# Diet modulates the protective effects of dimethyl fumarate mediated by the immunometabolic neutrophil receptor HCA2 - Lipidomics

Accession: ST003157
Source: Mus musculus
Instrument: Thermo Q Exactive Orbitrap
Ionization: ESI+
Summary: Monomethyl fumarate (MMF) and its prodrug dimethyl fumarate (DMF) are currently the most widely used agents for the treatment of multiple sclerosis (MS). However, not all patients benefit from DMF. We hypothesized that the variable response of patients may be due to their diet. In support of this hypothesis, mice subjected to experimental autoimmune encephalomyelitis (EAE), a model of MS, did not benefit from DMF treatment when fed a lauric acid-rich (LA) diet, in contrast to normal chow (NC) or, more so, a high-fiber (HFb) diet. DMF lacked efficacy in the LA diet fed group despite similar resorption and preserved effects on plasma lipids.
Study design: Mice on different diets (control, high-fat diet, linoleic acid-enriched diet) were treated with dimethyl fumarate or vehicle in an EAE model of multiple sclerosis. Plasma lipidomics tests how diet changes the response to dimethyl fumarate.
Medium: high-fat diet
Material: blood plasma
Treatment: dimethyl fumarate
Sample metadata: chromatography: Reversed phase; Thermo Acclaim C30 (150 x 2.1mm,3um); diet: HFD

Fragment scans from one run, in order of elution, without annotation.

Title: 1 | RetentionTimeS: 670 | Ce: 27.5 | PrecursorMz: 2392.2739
# mz|rel_int
625.5167|999
808.5871|767
184.0741|558
749.5142|520
603.5391|269
649.5214|262
198.0891|205
750.5180|147
626.5189|135
832.5847|125
773.5176|109
502.3336|107
1974.5892|95
809.5826|90
710.0195|83
604.5419|79
980.8245|78
998.8998|77
293.6981|58
177.7956|56

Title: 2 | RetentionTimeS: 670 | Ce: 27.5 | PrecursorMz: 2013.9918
# mz|rel_int
184.0740|999
146.9821|313
686.3199|254
430.9298|241
523.1330|227
211.6179|202
201.1677|177
143.5465|149
142.8359|138

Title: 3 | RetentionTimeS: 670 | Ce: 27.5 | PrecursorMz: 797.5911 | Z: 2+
# mz|rel_int
184.0740|999
185.0778|143
628.5452|49
124.9998|36
186.0775|25
341.3070|21

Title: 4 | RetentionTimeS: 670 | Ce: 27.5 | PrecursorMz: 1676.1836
# mz|rel_int
184.0738|999
799.5124|62
246.4570|49
273.2158|45
323.8999|42
200.4414|37
216.5834|36
169.7821|31
124.6107|28

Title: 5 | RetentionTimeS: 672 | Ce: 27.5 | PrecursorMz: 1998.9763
# mz|rel_int
625.5183|999
184.0736|978
808.5844|734
749.5133|715
146.9814|472
198.0889|391
1620.9889|381
984.8163|379
1858.8466|360
377.2695|268
236.6956|236
283.8241|236
221.0131|223
161.9091|199

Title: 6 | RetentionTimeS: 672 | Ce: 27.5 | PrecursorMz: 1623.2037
# mz|rel_int
184.0740|999
185.0770|55
604.5411|38
586.6352|30
197.0575|27
384.1960|25
125.0005|25
363.2400|24
199.2118|23
247.1262|22
256.5432|22
248.7262|21
198.0881|21

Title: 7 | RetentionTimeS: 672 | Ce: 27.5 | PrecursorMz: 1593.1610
# mz|rel_int
625.5192|999
184.0745|785
749.5184|497
808.5870|480
146.9819|374
603.5363|262
216.5694|193
387.9065|171
432.6788|171
258.7105|162
147.4018|108

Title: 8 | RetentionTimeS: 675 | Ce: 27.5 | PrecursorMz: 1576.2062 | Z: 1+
# mz|rel_int
184.0740|999
185.0776|197
186.0785|87
125.0003|34
788.6130|22

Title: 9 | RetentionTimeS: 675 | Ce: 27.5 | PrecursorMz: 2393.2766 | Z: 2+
# mz|rel_int
808.5851|999
625.5186|626
749.5135|583
809.5889|306
626.5223|189
750.5137|157
832.5852|156
649.5160|147
603.5355|121
773.5128|113
1594.1821|78
1595.1764|72
833.5950|50
627.5355|50
1618.1724|48
650.5258|47
810.5863|44
834.5964|43
604.5427|40
625.6199|34
800.6101|33
2274.5032|27
751.5228|26
786.6166|26
1153.7322|24
774.5212|24
2510.2341|22
2598.4236|21

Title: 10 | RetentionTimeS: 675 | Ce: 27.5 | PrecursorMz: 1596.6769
# mz|rel_int
184.0740|999
626.5219|75
146.9823|72
625.5188|61
810.5972|44
809.5879|36
750.5150|34
627.5247|32
125.0003|29
749.5112|27
786.6033|25
198.0899|25
808.5856|24

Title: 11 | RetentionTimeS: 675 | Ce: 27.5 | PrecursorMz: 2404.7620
# mz|rel_int
625.5186|999
749.5121|593
808.5867|591
626.5251|321
184.0738|320
809.5938|280
603.5417|252
649.5162|211
832.5911|150
198.0892|146
1864.9207|133
1286.9037|116
537.9403|105
542.7742|94
339.6450|90
204.6091|73
188.0863|73
225.5414|65
225.5676|64

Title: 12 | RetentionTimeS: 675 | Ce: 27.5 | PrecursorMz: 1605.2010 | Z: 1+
# mz|rel_int
184.0739|999
185.0768|75
198.0892|61
891.9206|54
271.5937|48
148.5433|31
141.6467|30
145.6517|25

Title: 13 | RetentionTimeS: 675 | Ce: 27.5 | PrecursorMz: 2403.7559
# mz|rel_int
808.5862|999
625.5182|940
184.0738|887
749.5122|598
626.5247|496
809.5901|412
603.5396|293
887.0204|223
1134.1075|220
649.5178|217
777.8707|216
690.6617|216
370.7854|185
198.0894|167
169.4552|148
169.4385|131
166.8834|121

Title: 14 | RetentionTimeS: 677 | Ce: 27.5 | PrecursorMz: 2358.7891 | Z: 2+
# mz|rel_int
786.6028|999
1572.1981|336
787.6074|213
1573.1875|109
808.5918|56
800.6180|50
2321.5693|33
4230.8203|32
2845.8569|30
1600.7745|30
507.3375|28
3130.7041|28
1820.1542|25

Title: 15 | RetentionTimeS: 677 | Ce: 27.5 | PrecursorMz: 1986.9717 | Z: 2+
# mz|rel_int
808.5850|999
625.5186|697
749.5117|586
809.5885|308
626.5217|186
750.5143|184
603.5366|147
1594.1880|67
1595.1797|43
604.5389|41
810.5938|41
800.6217|34
465.2399|21
751.5195|21

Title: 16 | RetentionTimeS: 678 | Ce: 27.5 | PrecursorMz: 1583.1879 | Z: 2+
# mz|rel_int
808.5850|999
625.5185|769
749.5123|633
809.5889|417
786.6029|370
626.5223|356
750.5141|266
787.6045|209
603.5355|189
502.3315|185
604.5414|82
810.5961|77
506.3622|70
1190.8981|66
503.3354|48
1573.2170|45
1594.1611|38
1595.1626|37
627.5261|34
751.5160|33
800.6171|31
1572.1797|30
465.2414|29
1574.1970|28
788.6099|26
801.6261|26
1191.3762|23
2634.6118|21

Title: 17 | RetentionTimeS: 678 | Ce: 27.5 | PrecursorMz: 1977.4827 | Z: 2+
# mz|rel_int
808.5850|999
625.5191|590
749.5118|575
786.6034|473
809.5886|444
626.5209|225
750.5161|208
787.6059|172
603.5375|118
810.5930|86
1595.1846|76
1572.2023|74
1573.2072|71
1594.1941|64
604.5365|50
800.6220|49
1596.1990|48
502.3338|40
751.5200|36
801.6215|30
627.5251|30
465.2406|27
1574.2068|27
788.6115|26
507.3690|21

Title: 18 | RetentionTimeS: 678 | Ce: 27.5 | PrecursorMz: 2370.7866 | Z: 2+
# mz|rel_int
808.5850|999
809.5890|495
749.5118|480
625.5189|425
786.6036|325
750.5135|192
626.5238|180
787.6052|157
810.5945|123
1594.2142|111
1595.1907|102
1573.2158|77
800.6215|75
1572.1833|69
1596.1722|65
603.5392|65
1574.1941|42
604.5387|35
751.5232|33
749.6416|32
788.6083|30
627.5368|28
507.3636|25
1675.5828|22
1298.8999|21
849.5836|20

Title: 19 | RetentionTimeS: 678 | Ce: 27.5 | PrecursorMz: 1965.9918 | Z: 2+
# mz|rel_int
786.6030|999
787.6060|358
1572.2021|209
1573.1890|156
788.6117|55
1574.2129|48
800.6284|45
808.5880|24
524.3746|23
2137.8665|23
801.6378|21

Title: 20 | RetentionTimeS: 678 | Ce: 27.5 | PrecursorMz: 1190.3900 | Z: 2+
# mz|rel_int
184.0739|999
625.5187|280
808.5828|256
749.5112|210
626.5228|105
809.5901|78
786.6060|72
750.5099|54
603.5379|52
787.6078|47
506.3636|39
881.3058|38
1661.4895|34
551.4130|31
1125.5038|31
465.2496|30
502.3250|29
522.0475|28
179.4550|23
265.3273|22
266.5199|21
274.4393|21
183.3084|20

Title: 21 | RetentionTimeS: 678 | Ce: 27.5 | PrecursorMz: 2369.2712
# mz|rel_int
184.0740|999
625.5187|421
808.5841|383
749.5117|330
626.5251|119
809.5918|115
198.0892|104
750.5160|90
603.5383|80
786.6033|58
1594.1538|38
2296.9985|37
810.6036|31
627.5311|29
604.5409|28
649.3563|27
535.2156|25
230.1110|20
413.6200|20
257.3444|20

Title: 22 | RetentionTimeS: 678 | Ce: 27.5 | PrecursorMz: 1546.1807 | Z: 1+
# mz|rel_int
184.0739|999
786.6112|26
124.9997|24
760.5917|21

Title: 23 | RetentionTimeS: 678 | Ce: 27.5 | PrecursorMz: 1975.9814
# mz|rel_int
184.0740|999
625.5184|357
808.5849|287
749.5102|264
146.9823|209
603.5297|105
198.0897|104
786.6057|89
750.5147|54
626.5223|54
809.5931|40
507.1661|37
502.3339|36
506.3638|31
507.2621|29
711.6099|29
465.2389|28
627.5309|28
1033.6202|26
426.6292|23
350.2788|22

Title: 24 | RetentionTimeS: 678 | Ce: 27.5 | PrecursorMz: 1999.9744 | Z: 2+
# mz|rel_int
808.5852|999
625.5186|734
749.5120|642
809.5908|339
832.5822|214
649.5184|204
750.5154|203
603.5364|197
626.5232|183
773.5069|139
833.5933|73
650.5222|67
810.5928|56
1594.1881|45
1618.1957|45
627.5369|44
774.5135|42
604.5402|40
809.7258|40
749.6408|39
800.6159|37
1595.1632|35
465.2429|31
1887.8499|29
1775.4673|26
534.9312|25
486.9503|23
1277.0605|23

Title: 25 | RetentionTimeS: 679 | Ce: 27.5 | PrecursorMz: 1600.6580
# mz|rel_int
184.0739|999
185.0775|124
502.3330|44
198.0891|42
503.3331|28
506.3636|28
186.0785|28
124.9997|26
649.5203|20

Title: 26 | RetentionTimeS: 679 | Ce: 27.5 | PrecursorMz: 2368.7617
# mz|rel_int
184.0741|999
625.5172|465
808.5832|392
749.5120|325
626.5226|198
809.5919|187
750.5181|105
198.0897|98
603.5415|83
627.5308|61
1374.2150|55
604.5382|54
787.6099|52
442.4545|50
185.0774|46
678.4803|42
590.8382|38
551.6884|37
410.0926|37
364.8622|33

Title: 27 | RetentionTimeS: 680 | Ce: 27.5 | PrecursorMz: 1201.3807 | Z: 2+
# mz|rel_int
625.5187|999
808.5850|753
749.5115|623
626.5222|289
809.5879|251
603.5361|226
750.5147|203
604.5433|67
465.2407|34
198.0894|31

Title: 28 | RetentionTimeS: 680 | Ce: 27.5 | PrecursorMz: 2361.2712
# mz|rel_int
184.0740|999
625.5181|146
808.5844|117
749.5092|102
786.6081|78
185.0774|63
750.5215|48
626.5247|42
787.6066|38
603.5381|34
198.0895|34
809.5880|30

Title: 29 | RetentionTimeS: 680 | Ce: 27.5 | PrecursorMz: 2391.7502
# mz|rel_int
625.5179|999
808.5867|767
184.0737|683
749.5134|610
809.5941|392
626.5242|369
750.5150|242
198.0897|174
603.5384|168
507.2880|145
649.5200|145
1594.4779|136
1594.9563|123
2189.6479|122
913.9794|120
2249.3105|119
2122.8518|118
1735.5538|114
588.9169|113
585.6561|100
814.5112|99
441.3737|86
318.8941|79
189.9044|68

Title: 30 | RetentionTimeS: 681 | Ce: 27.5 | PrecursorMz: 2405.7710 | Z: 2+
# mz|rel_int
808.5847|999
625.5187|620
749.5132|568
809.5903|503
626.5225|210
750.5144|206
649.5212|181
832.5864|135
603.5373|127
810.5854|117
773.5085|97
2433.8655|85
650.5218|66
956.6697|57
1402.9354|56
675.5342|55
997.8251|51
1010.2510|50
444.5454|46
443.5272|43
478.2497|41

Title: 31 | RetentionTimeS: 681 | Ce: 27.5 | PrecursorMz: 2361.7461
# mz|rel_int
184.0739|999
808.5845|204
625.5193|180
749.5128|136
809.5922|94
185.0773|71
626.5224|62
786.6041|58
603.5363|52
750.5162|47
787.6060|41
198.0896|38
751.5234|27
810.5995|20

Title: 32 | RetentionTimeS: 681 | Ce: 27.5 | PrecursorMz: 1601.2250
# mz|rel_int
184.0740|999
185.0771|162
146.9816|96
625.5184|81
507.2711|78
502.3297|71
507.2031|68
649.5204|57
503.3404|52
506.3657|49
198.0892|48
186.0773|46
507.3669|44
439.6272|39
323.0924|36
264.6651|36
124.9995|35
241.2129|33
210.5854|30
125.6176|23
136.3376|23

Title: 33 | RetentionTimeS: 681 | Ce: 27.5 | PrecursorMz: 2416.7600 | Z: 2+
# mz|rel_int
808.5861|999
749.5125|671
625.5192|562
809.5907|486
626.5222|277
750.5178|203
603.5381|105
751.5244|103
810.5878|98
1595.1737|78
1283.4585|71
604.5363|70
627.5220|65
461.7149|52

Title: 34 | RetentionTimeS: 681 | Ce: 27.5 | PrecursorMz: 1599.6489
# mz|rel_int
184.0739|999
185.0775|109
146.9822|47
625.5165|41
626.5211|33
198.0901|29
502.3295|28
124.9998|27
749.5165|25
186.0782|24
603.5411|21

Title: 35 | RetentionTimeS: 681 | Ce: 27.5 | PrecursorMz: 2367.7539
# mz|rel_int
184.0739|999
625.5209|712
808.5809|477
749.5080|414
809.5860|225
750.5106|154
603.5372|129
626.5251|122
323.3382|86
222.2741|84
190.4033|72
169.7308|61

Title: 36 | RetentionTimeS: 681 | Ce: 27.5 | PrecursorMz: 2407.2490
# mz|rel_int
625.5183|999
749.5125|752
808.5895|739
184.0739|494
626.5195|432
809.5832|367
750.5154|364
198.0894|209
603.5334|156
650.5253|147
810.6028|142
773.5145|137
651.5314|128
649.5152|124
627.5314|122
604.5406|120
1252.0966|115
1783.5756|112
1149.5303|107
679.3898|98
1304.1855|98
799.5305|93
1018.9885|85
227.8111|66
261.8149|63

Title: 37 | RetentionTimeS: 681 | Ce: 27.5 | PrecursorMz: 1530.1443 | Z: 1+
# mz|rel_int
184.0737|999
435.0952|51
1351.5055|50
124.6518|47
147.9781|42
148.1671|39

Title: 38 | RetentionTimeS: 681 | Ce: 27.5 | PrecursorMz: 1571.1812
# mz|rel_int
184.0739|999
786.5997|49
124.9999|27
198.0893|24
625.5175|21

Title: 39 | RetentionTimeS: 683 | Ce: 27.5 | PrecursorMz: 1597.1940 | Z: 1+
# mz|rel_int
184.0740|999
146.9822|138
625.5188|132
626.5215|112
750.5143|62
749.5110|59
808.5849|57
185.0775|55
809.5894|53
810.5930|45
627.5227|43
603.5334|38
125.0003|32
751.5207|32
198.0896|32
604.5438|26
811.6058|22

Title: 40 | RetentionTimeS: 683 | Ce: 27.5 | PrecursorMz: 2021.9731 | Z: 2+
# mz|rel_int
808.5856|999
625.5181|638
749.5128|528
809.5869|344
626.5234|209
750.5149|167
1594.1821|119
603.5403|105
810.5947|68
1595.1824|38
627.5202|36
604.5455|34
1450.0985|27
1508.8605|27
671.1105|25
506.3768|22
297.6136|21

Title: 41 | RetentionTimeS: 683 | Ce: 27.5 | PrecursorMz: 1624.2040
# mz|rel_int
184.0740|999
625.5197|178
146.9823|148
626.5261|92
749.5090|90
808.5866|84
809.5887|72
185.0771|67
603.5447|53
1030.7622|39
437.3213|36
984.2176|35
388.6741|30
223.0995|28
198.0892|27
421.1660|27
303.0001|26
211.6035|25
212.3271|23
262.2948|22

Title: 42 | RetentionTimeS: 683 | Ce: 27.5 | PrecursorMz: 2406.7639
# mz|rel_int
625.5188|999
808.5805|760
749.5172|541
626.5204|403
184.0735|315
809.5901|260
603.5464|237
750.5179|209
604.5378|140
1628.1244|138
627.5302|132
649.5207|131
1251.1943|122
773.5083|117
711.9393|105
271.1643|84
181.3262|65
166.9243|57

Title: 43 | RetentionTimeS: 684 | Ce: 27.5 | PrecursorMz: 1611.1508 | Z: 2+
# mz|rel_int
808.5909|999
625.5210|881
749.5151|868
626.5289|689
809.5854|637
765.4904|505
1516.9839|379
2408.0676|356
966.2344|330
1377.7432|311
955.6390|309
649.5170|306
1016.3386|276
772.4026|262
604.5444|258
320.5192|249
348.2491|210
237.5241|194

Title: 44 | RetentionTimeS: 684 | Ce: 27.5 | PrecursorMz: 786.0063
# mz|rel_int
184.0741|999
86.0967|35

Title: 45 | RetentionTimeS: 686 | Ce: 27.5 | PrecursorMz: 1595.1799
# mz|rel_int
625.5186|999
146.9822|687
626.5223|577
808.5852|508
749.5118|502
809.5879|325
750.5145|308
603.5367|273
604.5396|147
184.0737|113
198.0896|86
465.2403|51

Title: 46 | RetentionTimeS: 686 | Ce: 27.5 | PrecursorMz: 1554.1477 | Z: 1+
# mz|rel_int
184.0740|999
786.6038|54
125.0002|30

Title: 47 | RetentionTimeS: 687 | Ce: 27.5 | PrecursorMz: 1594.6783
# mz|rel_int
625.5188|999
749.5118|497
146.9823|480
808.5854|450
603.5365|267
626.5212|95
750.5150|62
198.0895|61
809.5909|59
184.0737|44
465.2385|40
604.5413|34

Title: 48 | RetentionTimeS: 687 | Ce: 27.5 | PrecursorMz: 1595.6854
# mz|rel_int
625.5189|999
146.9823|750
626.5223|709
749.5126|501
750.5151|430
808.5852|419
809.5875|414
184.0740|357
603.5361|255
604.5399|195
198.0896|93
465.2389|63
627.5253|58
751.5244|40
810.5961|31
466.2448|22
626.4170|22

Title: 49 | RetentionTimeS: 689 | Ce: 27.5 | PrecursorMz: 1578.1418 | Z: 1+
# mz|rel_int
184.0739|999
625.5218|284
146.9815|238
626.5245|218
749.5131|196
808.5888|170
750.5211|157
809.5906|143
627.5340|128
603.5424|77
810.5925|76
598.3152|66
593.1340|62
259.7473|60
434.6773|59
313.2031|55
312.7500|53
220.7726|45
157.5887|39
148.6006|38
158.8840|37
133.0615|36
144.1268|34
120.3049|32
119.5265|30

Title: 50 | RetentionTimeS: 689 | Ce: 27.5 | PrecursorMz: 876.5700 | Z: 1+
# mz|rel_int
146.9822|999
625.5187|921
749.5118|395
86.0967|388
808.5869|302
603.5370|272
91.9520|42
465.2377|42
95.0862|21
164.9932|21
81.0704|21

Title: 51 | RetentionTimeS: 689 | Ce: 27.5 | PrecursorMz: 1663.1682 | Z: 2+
# mz|rel_int
808.5856|999
625.5175|710
809.5897|554
749.5111|523
750.5174|331
626.5193|311
603.5344|125
3127.8911|59
532.5004|53
1502.9227|53
493.0160|48
